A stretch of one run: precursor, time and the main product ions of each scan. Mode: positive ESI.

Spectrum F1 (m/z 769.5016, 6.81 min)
Peak m/z	Rel. Int.
120.9295	0.09
163.9765	0.12
184.8598	0.11
194.9751	1.00
575.4984	0.27
576.5027	0.10
577.5201	0.11
597.4822	0.09
626.5164	0.08
685.4380	0.23
686.4472	0.13
723.4933	0.11
766.5408	0.09
769.4950	0.18

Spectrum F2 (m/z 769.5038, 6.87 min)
Peak m/z	Rel. Int.
120.9262	0.07
163.9741	0.07
184.8605	0.08
194.9746	1.00
575.5009	0.12
576.5095	0.09
597.4890	0.09
603.5300	0.06
625.5175	0.06
626.5278	0.06
685.4461	0.22
686.4413	0.07
766.5420	0.14
769.5031	0.18

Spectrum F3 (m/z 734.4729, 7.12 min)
Peak m/z	Rel. Int.
120.9255	0.20
163.9755	0.46
167.9495	0.08
185.9592	0.06
301.1945	0.07
413.1965	0.10
478.2251	0.08
575.5030	0.37
576.5067	0.15
597.4848	0.39
598.4909	0.11
695.4623	0.23
696.4662	0.07
734.4748	1.00

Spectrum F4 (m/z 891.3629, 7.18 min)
Peak m/z	Rel. Int.
163.9763	0.02
184.8603	0.01
253.0867	0.01
316.8928	0.01
415.1351	0.04
416.1408	0.01
499.2000	0.01
549.4838	0.01
712.4961	0.04
734.4705	0.02
774.5018	0.01
775.5076	0.01
871.3875	0.01
891.3627	1.00

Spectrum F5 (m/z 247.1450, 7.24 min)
Peak m/z	Rel. Int.
107.0177	0.05
124.0474	1.00
125.0535	0.06
148.0516	0.22
165.0809	0.04
166.9735	0.05
184.8598	0.12

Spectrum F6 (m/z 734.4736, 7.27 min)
Peak m/z	Rel. Int.
120.9264	0.21
145.9617	0.06
163.9759	0.51
167.9476	0.11
413.1982	0.12
478.2288	0.06
480.2410	0.05
575.4988	0.41
576.5048	0.15
597.4838	0.31
598.4846	0.06
695.4645	0.21
696.4543	0.08
734.4716	1.00

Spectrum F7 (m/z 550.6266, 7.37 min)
Peak m/z	Rel. Int.
104.9491	0.04
123.0040	0.03
175.0029	0.02
176.0337	0.02
184.8592	0.08
242.8256	0.02
275.1262	0.02
298.3295	0.02
324.8401	0.02
329.2284	0.02
367.1586	0.02
471.3386	0.02
548.4634	0.02
550.6274	1.00

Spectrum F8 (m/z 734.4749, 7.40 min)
Peak m/z	Rel. Int.
120.9260	0.23
163.9763	0.40
167.9474	0.18
176.0346	0.06
237.1978	0.06
413.1954	0.12
415.2167	0.06
478.2249	0.09
575.5015	0.30
576.5042	0.10
597.4833	0.33
695.4656	0.29
732.4650	0.08
734.4753	1.00

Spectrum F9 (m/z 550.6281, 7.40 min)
Peak m/z	Rel. Int.
123.0011	0.02
134.9659	0.02
176.0367	0.02
181.0530	0.01
184.8609	0.09
186.9650	0.02
211.0652	0.02
266.8677	0.02
293.1194	0.01
298.3314	0.02
389.3008	0.02
489.3044	0.01
547.3493	0.03
550.6273	1.00

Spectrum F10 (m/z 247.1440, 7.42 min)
Peak m/z	Rel. Int.
80.8994	0.10
83.0107	0.06
104.9504	0.16
107.0163	0.08
124.0474	1.00
125.0528	0.05
148.0511	0.19
165.0820	0.13
184.8589	0.08
189.0848	0.08

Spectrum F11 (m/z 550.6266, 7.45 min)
Peak m/z	Rel. Int.
104.9484	0.03
123.0009	0.02
160.9848	0.01
177.0573	0.01
184.8608	0.07
186.9692	0.02
237.0875	0.02
284.7965	0.01
296.3157	0.02
298.3301	0.02
329.1510	0.01
467.2043	0.01
547.4104	0.02
550.6266	1.00

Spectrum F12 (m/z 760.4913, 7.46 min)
Peak m/z	Rel. Int.
100.0652	0.11
102.0854	0.07
167.9492	0.08
184.8581	0.05
185.9611	0.11
186.9649	0.07
194.9765	0.05
327.2150	0.08
413.1937	0.07
441.2224	0.06
506.2523	0.08
519.2613	0.06
680.4275	0.05
760.4911	1.00

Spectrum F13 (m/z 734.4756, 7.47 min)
Peak m/z	Rel. Int.
120.9270	0.19
163.9754	0.33
167.9463	0.07
185.9633	0.09
301.1951	0.06
413.1945	0.10
478.2311	0.10
480.2428	0.07
575.5043	0.30
576.5027	0.08
597.4845	0.18
598.4839	0.07
695.4702	0.18
734.4756	1.00

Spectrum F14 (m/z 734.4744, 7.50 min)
Peak m/z	Rel. Int.
74.0448	0.09
120.9262	0.18
123.0005	0.07
163.9766	0.38
167.9494	0.10
185.9596	0.08
413.1936	0.14
415.2155	0.07
478.2251	0.09
575.5071	0.16
597.4851	0.32
598.4866	0.08
695.4662	0.20
734.4745	1.00

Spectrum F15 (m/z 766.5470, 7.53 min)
Peak m/z	Rel. Int.
102.0849	0.05
163.9764	0.04
186.9665	0.03
194.9753	0.08
198.9491	0.03
519.2658	0.06
524.3170	0.18
525.3253	0.04
685.4381	0.54
686.4416	0.26
687.4484	0.05
763.4355	0.03
763.5030	0.07
766.5493	1.00

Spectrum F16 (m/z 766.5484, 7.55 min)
Peak m/z	Rel. Int.
100.0677	0.03
138.0180	0.02
194.9762	0.02
519.2540	0.03
524.3159	0.16
525.3193	0.05
603.5236	0.02
685.4374	0.33
686.4396	0.11
687.4409	0.02
709.4900	0.02
763.5121	0.03
764.5090	0.02
766.5483	1.00

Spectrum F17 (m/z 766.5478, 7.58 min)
Peak m/z	Rel. Int.
126.0160	0.01
138.0173	0.04
168.0326	0.02
186.0477	0.01
194.9757	0.01
204.0594	0.01
519.2521	0.01
524.3143	0.19
525.3183	0.05
685.4377	0.12
686.4413	0.06
687.4373	0.02
763.5229	0.02
766.5487	1.00

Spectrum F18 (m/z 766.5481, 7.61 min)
Peak m/z	Rel. Int.
102.0832	0.04
138.0180	0.02
163.9762	0.02
168.0323	0.02
194.9780	0.02
519.2570	0.04
524.3159	0.18
525.3212	0.05
526.3271	0.02
685.4371	0.27
686.4420	0.11
687.4436	0.03
763.4972	0.03
766.5485	1.00

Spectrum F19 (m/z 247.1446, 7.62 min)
Peak m/z	Rel. Int.
83.0086	0.07
104.9488	0.10
107.0174	0.20
124.0476	1.00
125.0447	0.06
148.0529	0.18
165.0800	0.15
184.8637	0.08

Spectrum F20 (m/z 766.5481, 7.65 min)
Peak m/z	Rel. Int.
100.0684	0.04
102.0825	0.09
163.9743	0.03
194.9735	0.06
519.2569	0.08
524.3185	0.20
525.3210	0.06
526.3267	0.03
685.4380	0.69
686.4426	0.25
687.4452	0.04
703.4453	0.03
763.4960	0.07
766.5482	1.00

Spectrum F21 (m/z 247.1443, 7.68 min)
Peak m/z	Rel. Int.
80.8989	0.04
104.9486	0.06
124.0476	1.00
125.0512	0.10
148.0510	0.24
165.0795	0.07
166.9752	0.09
184.8611	0.06
189.0849	0.07

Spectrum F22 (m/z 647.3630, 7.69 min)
Peak m/z	Rel. Int.
104.9495	0.02
146.9664	0.02
184.8603	0.03
186.9652	0.03
329.1425	0.02
337.0904	0.03
482.3893	0.02
567.4692	0.02
585.5231	0.02
587.5423	0.04
644.5280	0.02
645.5010	0.03
645.5519	0.03
647.3632	1.00

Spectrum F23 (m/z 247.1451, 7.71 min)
Peak m/z	Rel. Int.
80.9000	0.11
83.0131	0.09
104.9535	0.05
124.0476	1.00
125.0520	0.06
132.9540	0.04
148.0518	0.17
165.0803	0.07
166.9749	0.07
184.8574	0.10

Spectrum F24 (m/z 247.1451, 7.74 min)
Peak m/z	Rel. Int.
80.9000	0.09
83.0135	0.07
104.9489	0.11
107.0193	0.07
124.0473	1.00
148.0507	0.23
163.0006	0.06
165.0816	0.07
166.9758	0.05
184.8586	0.05

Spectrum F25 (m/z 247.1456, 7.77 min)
Peak m/z	Rel. Int.
83.0129	0.04
104.9495	0.09
124.0471	1.00
125.0534	0.06
148.0507	0.15
162.9661	0.09
165.0808	0.13
166.9739	0.06

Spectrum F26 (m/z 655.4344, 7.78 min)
Peak m/z	Rel. Int.
186.9684	0.10
244.1068	0.06
269.1160	0.05
351.1673	0.06
445.2613	0.24
460.2891	0.72
461.2935	0.31
463.2922	0.06
481.4159	0.06
495.2646	0.06
519.2532	0.07
571.4976	0.07
587.5426	0.08
655.4335	1.00

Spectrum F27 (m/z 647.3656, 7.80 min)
Peak m/z	Rel. Int.
132.9527	0.02
176.0367	0.02
181.0547	0.02
186.9633	0.02
197.0528	0.02
337.0920	0.03
587.5461	0.04
588.5466	0.02
608.4255	0.16
609.4229	0.05
644.6262	0.02
645.4313	0.02
645.5281	0.03
647.3657	1.00

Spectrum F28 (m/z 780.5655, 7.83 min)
Peak m/z	Rel. Int.
116.0978	0.02
122.0574	0.02
138.0170	0.02
168.0343	0.02
184.8581	0.01
437.1872	0.01
524.3145	0.10
525.3125	0.03
538.3358	0.09
539.3361	0.02
551.3715	0.01
777.5787	0.01
778.5663	0.02
780.5648	1.00

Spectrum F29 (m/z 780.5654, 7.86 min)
Peak m/z	Rel. Int.
104.9490	0.04
116.1029	0.04
118.0848	0.02
123.0013	0.02
138.0177	0.02
184.8550	0.02
255.1019	0.02
524.3143	0.12
525.3298	0.04
538.3399	0.04
539.3358	0.04
702.4332	0.02
777.5318	0.03
780.5650	1.00

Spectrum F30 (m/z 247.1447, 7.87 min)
Peak m/z	Rel. Int.
80.8993	0.05
82.8974	0.06
107.0140	0.08
124.0475	1.00
125.0506	0.17
148.0519	0.26
165.0792	0.05
166.9763	0.13
184.8586	0.11

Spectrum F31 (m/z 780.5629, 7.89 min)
Peak m/z	Rel. Int.
116.1014	0.01
138.0179	0.03
165.0563	0.01
186.0467	0.01
186.0948	0.01
204.0579	0.01
235.1097	0.01
493.3263	0.02
515.2633	0.01
524.3160	0.09
525.3240	0.03
538.3306	0.05
539.3352	0.01
780.5643	1.00

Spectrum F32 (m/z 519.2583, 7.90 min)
Peak m/z	Rel. Int.
104.9485	0.03
162.0150	0.02
176.0394	0.02
186.9674	0.03
190.9978	0.01
193.0547	0.02
197.0492	0.02
268.9812	0.02
293.1240	0.02
437.1966	0.01
517.2906	0.02
517.3765	0.02
517.4598	0.02
519.2567	1.00

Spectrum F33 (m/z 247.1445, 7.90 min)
Peak m/z	Rel. Int.
104.9494	0.07
124.0480	1.00
125.0499	0.12
148.0521	0.17

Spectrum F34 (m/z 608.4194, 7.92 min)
Peak m/z	Rel. Int.
104.9491	0.03
137.0199	0.01
162.0181	0.02
184.8586	0.01
186.9700	0.02
235.1060	0.02
307.1344	0.01
310.2957	0.01
333.2054	0.02
337.0916	0.02
531.4762	0.01
605.4004	0.03
605.4766	0.03
608.4205	1.00

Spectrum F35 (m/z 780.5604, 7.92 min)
Peak m/z	Rel. Int.
116.1042	0.04
186.9652	0.04
379.1616	0.02
435.2746	0.02
467.3057	0.03
493.3254	0.03
515.2645	0.04
524.3128	0.05
525.3176	0.06
538.3271	0.06
701.4396	0.03
777.5103	0.02
778.4114	0.02
780.5623	1.00

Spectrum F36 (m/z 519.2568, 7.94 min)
Peak m/z	Rel. Int.
104.9482	0.06
123.0803	0.02
132.9506	0.01
176.0375	0.02
184.8609	0.02
196.9666	0.02
197.0505	0.01
277.1228	0.02
444.3891	0.02
446.3881	0.01
517.3511	0.02
517.3880	0.02
517.4507	0.02
519.2576	1.00

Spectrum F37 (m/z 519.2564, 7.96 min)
Peak m/z	Rel. Int.
104.9490	0.06
162.0186	0.02
175.0017	0.02
176.0365	0.03
179.0367	0.02
181.0511	0.03
186.9654	0.05
197.0501	0.02
235.1061	0.03
437.1995	0.02
517.3799	0.03
517.4173	0.02
517.4576	0.02
519.2574	1.00

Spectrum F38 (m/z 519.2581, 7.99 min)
Peak m/z	Rel. Int.
104.9509	0.02
123.0777	0.02
146.9663	0.02
176.0324	0.02
186.9678	0.02
251.1185	0.02
307.1376	0.02
403.2674	0.02
446.3907	0.02
461.3166	0.02
516.4412	0.02
517.3654	0.03
517.4678	0.03
519.2588	1.00

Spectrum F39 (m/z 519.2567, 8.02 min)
Peak m/z	Rel. Int.
104.9499	0.04
123.0023	0.02
175.0025	0.03
176.0367	0.03
184.8611	0.02
186.9679	0.03
355.1231	0.02
437.1912	0.02
444.3769	0.03
517.2414	0.02
517.3544	0.05
517.4373	0.02
517.4706	0.02
519.2574	1.00

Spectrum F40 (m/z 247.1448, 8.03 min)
Peak m/z	Rel. Int.
80.8986	0.05
83.0127	0.05
104.9503	0.10
107.0169	0.13
124.0471	1.00
125.0500	0.08
148.0528	0.23
165.0803	0.09

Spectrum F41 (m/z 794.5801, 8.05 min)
Peak m/z	Rel. Int.
104.9484	0.02
130.1197	0.02
137.0183	0.01
198.9464	0.03
524.3187	0.10
525.3409	0.01
552.3139	0.01
552.3539	0.05
553.3544	0.01
734.4752	0.02
735.4733	0.01
791.4808	0.03
792.4823	0.03
794.5793	1.00

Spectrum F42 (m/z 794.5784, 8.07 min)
Peak m/z	Rel. Int.
126.0144	0.01
130.1196	0.02
138.0172	0.03
168.0335	0.01
186.9668	0.01
198.9443	0.01
284.0922	0.01
524.3148	0.12
525.3163	0.04
552.3453	0.06
553.3477	0.02
670.4615	0.01
791.4828	0.01
794.5788	1.00

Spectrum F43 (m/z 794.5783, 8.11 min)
Peak m/z	Rel. Int.
126.0169	0.02
130.1205	0.01
138.0187	0.01
144.0305	0.01
168.0336	0.02
186.9658	0.01
198.9448	0.01
226.0399	0.01
524.3179	0.10
525.3176	0.02
552.3450	0.06
553.3481	0.02
791.4822	0.02
794.5771	1.00

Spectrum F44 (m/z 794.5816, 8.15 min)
Peak m/z	Rel. Int.
130.1199	0.05
132.9478	0.04
138.0219	0.03
186.9655	0.05
198.9449	0.04
244.9299	0.03
524.3206	0.12
525.3192	0.05
552.3449	0.04
607.3959	0.04
734.4652	0.05
791.4781	0.08
792.5200	0.03
794.5793	1.00

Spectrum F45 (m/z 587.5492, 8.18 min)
Peak m/z	Rel. Int.
123.0010	0.02
162.9633	0.02
176.0347	0.02
184.8622	0.02
186.9652	0.03
197.0502	0.02
211.0632	0.02
261.0281	0.02
422.2814	0.02
519.2574	0.04
520.2724	0.03
547.8901	0.02
585.4509	0.24
587.5488	1.00

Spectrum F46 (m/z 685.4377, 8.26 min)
Peak m/z	Rel. Int.
685.4374	1.00

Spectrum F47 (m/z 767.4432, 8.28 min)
Peak m/z	Rel. Int.
102.0834	0.08
685.4368	1.00
686.4415	0.48
687.4425	0.11

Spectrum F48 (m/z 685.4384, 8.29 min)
Peak m/z	Rel. Int.
685.4384	1.00

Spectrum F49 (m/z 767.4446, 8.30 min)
Peak m/z	Rel. Int.
102.0843	0.06
685.4388	1.00
686.4423	0.43
687.4492	0.11

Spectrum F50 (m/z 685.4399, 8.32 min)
Peak m/z	Rel. Int.
685.4393	1.00

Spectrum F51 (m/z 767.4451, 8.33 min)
Peak m/z	Rel. Int.
102.0850	0.06
685.4395	1.00
686.4429	0.49
687.4467	0.11

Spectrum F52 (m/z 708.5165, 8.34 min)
Peak m/z	Rel. Int.
163.9774	0.05
439.1983	0.09
495.2637	0.61
496.2653	0.21
551.3267	0.78
552.3312	0.37
553.3386	0.06
563.4750	0.06
607.3919	1.00
608.3958	0.36
609.4006	0.07
663.4550	0.65
664.4631	0.39
665.4630	0.08

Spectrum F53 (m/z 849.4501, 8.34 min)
Peak m/z	Rel. Int.
104.9485	0.05
186.9668	0.05
685.4391	1.00
686.4425	0.44
687.4456	0.11

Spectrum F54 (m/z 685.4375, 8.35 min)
Peak m/z	Rel. Int.
685.4374	1.00

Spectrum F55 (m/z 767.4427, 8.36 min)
Peak m/z	Rel. Int.
102.0834	0.07
685.4371	1.00
686.4398	0.48
687.4433	0.11

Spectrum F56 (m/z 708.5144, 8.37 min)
Peak m/z	Rel. Int.
163.9748	0.05
439.1979	0.12
495.2610	0.70
496.2629	0.23
551.3275	0.99
552.3279	0.34
553.3331	0.11
563.4599	0.06
607.3889	1.00
608.3920	0.43
609.3929	0.09
663.4539	0.80
664.4565	0.36
665.4579	0.11

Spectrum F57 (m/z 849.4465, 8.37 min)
Peak m/z	Rel. Int.
685.4369	1.00
686.4406	0.46
687.4422	0.12

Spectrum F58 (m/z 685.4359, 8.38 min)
Peak m/z	Rel. Int.
685.4364	1.00

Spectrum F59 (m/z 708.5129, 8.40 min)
Peak m/z	Rel. Int.
439.1973	0.13
495.2592	0.76
496.2654	0.27
551.3254	1.00
552.3255	0.40
553.3345	0.07
607.3896	0.97
608.3904	0.41
609.3933	0.06
663.4518	0.72
664.4556	0.34
665.4609	0.08

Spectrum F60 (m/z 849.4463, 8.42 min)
Peak m/z	Rel. Int.
104.9491	0.05
186.9666	0.05
685.4366	1.00
686.4408	0.46
687.4437	0.11

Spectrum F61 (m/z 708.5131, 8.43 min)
Peak m/z	Rel. Int.
439.1921	0.07
495.2594	0.75
496.2645	0.21
551.3250	1.00
552.3284	0.37
553.3398	0.07
607.3900	0.87
608.3915	0.35
609.3969	0.07
663.4543	0.60
664.4561	0.33
665.4622	0.09

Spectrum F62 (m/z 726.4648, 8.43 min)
Peak m/z	Rel. Int.
685.4368	1.00
686.4402	0.50
687.4434	0.12

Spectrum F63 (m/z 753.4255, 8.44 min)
Peak m/z	Rel. Int.
88.0645	0.14
685.4361	1.00
686.4414	0.47
687.4476	0.13

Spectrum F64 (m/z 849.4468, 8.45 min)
Peak m/z	Rel. Int.
104.9491	0.07
186.9657	0.05
685.4376	1.00
686.4402	0.55
687.4434	0.12

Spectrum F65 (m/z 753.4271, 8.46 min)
Peak m/z	Rel. Int.
88.0650	0.15
607.3904	0.05
685.4377	1.00
686.4412	0.50
687.4481	0.14

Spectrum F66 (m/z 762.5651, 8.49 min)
Peak m/z	Rel. Int.
100.0681	0.19
102.0848	0.11
607.3943	0.05
663.4569	0.05
685.4385	1.00
686.4404	0.12

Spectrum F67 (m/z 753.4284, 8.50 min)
Peak m/z	Rel. Int.
88.0651	0.15
575.5079	0.04
607.3903	0.05
663.4547	0.04
685.4374	1.00
686.4416	0.50
687.4443	0.07

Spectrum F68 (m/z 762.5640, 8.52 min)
Peak m/z	Rel. Int.
100.0681	0.23
102.0837	0.12
607.3926	0.05
663.4561	0.06
685.4382	1.00
686.4420	0.15

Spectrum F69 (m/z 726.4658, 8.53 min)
Peak m/z	Rel. Int.
685.4381	1.00
686.4417	0.49
687.4448	0.11

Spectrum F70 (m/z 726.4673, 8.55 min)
Peak m/z	Rel. Int.
685.4382	1.00
686.4418	0.49
687.4449	0.11

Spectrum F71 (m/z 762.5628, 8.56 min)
Peak m/z	Rel. Int.
100.0678	0.27
102.0840	0.16
607.3884	0.05
663.4598	0.06
685.4382	1.00
686.4449	0.14

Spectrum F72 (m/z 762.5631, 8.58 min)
Peak m/z	Rel. Int.
100.0678	0.33
102.0840	0.16
551.3258	0.04
607.3902	0.08
663.4556	0.08
685.4383	1.00
686.4427	0.14
760.5023	0.04

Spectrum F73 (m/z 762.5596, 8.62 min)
Peak m/z	Rel. Int.
100.0672	0.28
101.0713	0.06
102.0835	0.23
495.2570	0.05
551.3299	0.06
607.3875	0.06
663.4502	0.10
664.4629	0.07
685.4368	1.00
686.4359	0.15
760.4893	0.13

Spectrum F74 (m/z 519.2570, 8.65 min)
Peak m/z	Rel. Int.
104.9467	0.03
123.0756	0.06
137.0198	0.03
176.0376	0.02
181.0533	0.02
223.0643	0.03
253.1174	0.02
337.0818	0.04
347.2485	0.02
437.2008	0.02
516.4557	0.02
517.3403	0.03
517.3711	0.04
519.2582	1.00

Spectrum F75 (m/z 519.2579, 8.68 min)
Peak m/z	Rel. Int.
104.9467	0.02
123.0068	0.02
123.0779	0.02
249.0924	0.03
335.1325	0.02
337.1010	0.02
441.2371	0.02
444.3758	0.02
459.3243	0.02
461.2448	0.03
517.2690	0.02
517.3725	0.05
517.4286	0.02
519.2593	1.00

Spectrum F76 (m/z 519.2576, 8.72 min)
Peak m/z	Rel. Int.
80.8998	0.02
176.0365	0.03
179.0439	0.02
197.0526	0.02
235.1068	0.03
239.0992	0.03
251.0657	0.03
335.1688	0.02
361.1479	0.02
461.3535	0.03
517.3060	0.03
517.3818	0.08
517.4767	0.03
519.2596	1.00

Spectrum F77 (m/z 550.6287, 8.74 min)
Peak m/z	Rel. Int.
104.9483	0.03
146.9683	0.01
176.0357	0.02
181.0571	0.01
193.0537	0.01
265.0825	0.01
291.1445	0.01
298.3274	0.03
305.1923	0.01
469.3066	0.01
491.3053	0.01
547.4031	0.01
548.3572	0.02
550.6274	1.00

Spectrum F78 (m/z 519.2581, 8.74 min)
Peak m/z	Rel. Int.
104.9483	0.03
123.0031	0.04
181.0541	0.03
183.0332	0.04
223.0675	0.03
237.0891	0.03
259.0829	0.02
297.1181	0.03
365.1802	0.02
444.3709	0.03
461.3574	0.02
517.2603	0.02
517.3669	0.07
519.2581	1.00

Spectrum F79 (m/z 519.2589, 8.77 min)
Peak m/z	Rel. Int.
123.0029	0.04
175.0009	0.02
179.0837	0.02
181.0542	0.02
193.0538	0.04
209.0523	0.03
311.1669	0.02
444.3747	0.03
461.3224	0.03
516.4442	0.03
517.2470	0.03
517.3805	0.06
517.4697	0.04
519.2579	1.00

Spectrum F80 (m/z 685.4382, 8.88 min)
Peak m/z	Rel. Int.
685.4387	1.00

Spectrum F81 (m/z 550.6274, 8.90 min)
Peak m/z	Rel. Int.
123.0009	0.03
163.0380	0.01
195.0751	0.01
221.0879	0.01
237.0807	0.01
255.0982	0.01
298.3295	0.03
307.1424	0.02
365.1284	0.01
475.4236	0.02
547.4480	0.01
548.4001	0.01
548.4386	0.01
550.6266	1.00

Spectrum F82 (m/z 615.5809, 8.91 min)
Peak m/z	Rel. Int.
104.9483	0.04
123.0020	0.05
176.0387	0.03
181.0548	0.02
183.0349	0.02
197.0551	0.02
221.0581	0.02
329.1417	0.03
333.1467	0.02
347.2457	0.02
613.3257	0.05
613.5186	0.02
613.5592	0.05
615.5805	1.00

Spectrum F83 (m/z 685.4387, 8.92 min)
Peak m/z	Rel. Int.
685.4388	1.00

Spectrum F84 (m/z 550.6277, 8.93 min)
Peak m/z	Rel. Int.
104.9455	0.01
123.0020	0.03
179.0390	0.01
229.0554	0.01
237.0882	0.02
261.1579	0.02
298.3246	0.04
337.2265	0.01
381.1740	0.02
391.3130	0.01
547.3557	0.02
548.3423	0.03
548.6062	0.02
550.6268	1.00

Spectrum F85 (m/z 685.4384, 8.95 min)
Peak m/z	Rel. Int.
685.4385	1.00

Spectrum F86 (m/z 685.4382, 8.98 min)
Peak m/z	Rel. Int.
685.4384	1.00

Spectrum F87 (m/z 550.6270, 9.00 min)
Peak m/z	Rel. Int.
71.0343	0.02
95.0375	0.02
104.9477	0.02
123.0032	0.02
191.0354	0.02
237.0868	0.01
295.1341	0.02
298.3344	0.02
323.1304	0.02
489.3210	0.02
547.2374	0.02
548.3597	0.02
548.6124	0.02
550.6257	1.00

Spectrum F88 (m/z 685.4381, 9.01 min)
Peak m/z	Rel. Int.
519.2574	0.01
685.4376	1.00

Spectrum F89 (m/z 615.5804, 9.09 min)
Peak m/z	Rel. Int.
123.0015	0.01
132.9467	0.01
137.0250	0.01
148.8914	0.01
165.0190	0.01
176.0340	0.01
186.9665	0.03
268.9799	0.01
305.1643	0.01
343.1553	0.01
613.3436	0.03
613.4137	0.01
613.5675	0.01
615.5812	1.00

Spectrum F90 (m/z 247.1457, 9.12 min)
Peak m/z	Rel. Int.
83.0120	0.05
104.9511	0.05
107.0184	0.08
124.0475	1.00
125.0470	0.05
148.0524	0.26
165.0823	0.16

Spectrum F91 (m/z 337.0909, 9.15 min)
Peak m/z	Rel. Int.
71.9314	0.05
104.9498	1.00
105.9536	0.05
162.0175	0.07
172.9546	0.06
175.0050	0.35
176.0358	0.14
184.8612	0.07
185.8590	0.08
186.8632	0.06
186.9682	0.27
279.1407	0.10
335.1788	0.07
337.0903	0.32

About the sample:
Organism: Paenibacillus peoriae
Instrument: impact HD
Study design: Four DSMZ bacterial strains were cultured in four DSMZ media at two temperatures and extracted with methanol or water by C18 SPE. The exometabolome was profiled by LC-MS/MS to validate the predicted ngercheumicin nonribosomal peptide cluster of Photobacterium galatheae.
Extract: water
Setting: growth temperature 28 C
Medium: DSMZ medium 535
Strain: DSM 8320
Study: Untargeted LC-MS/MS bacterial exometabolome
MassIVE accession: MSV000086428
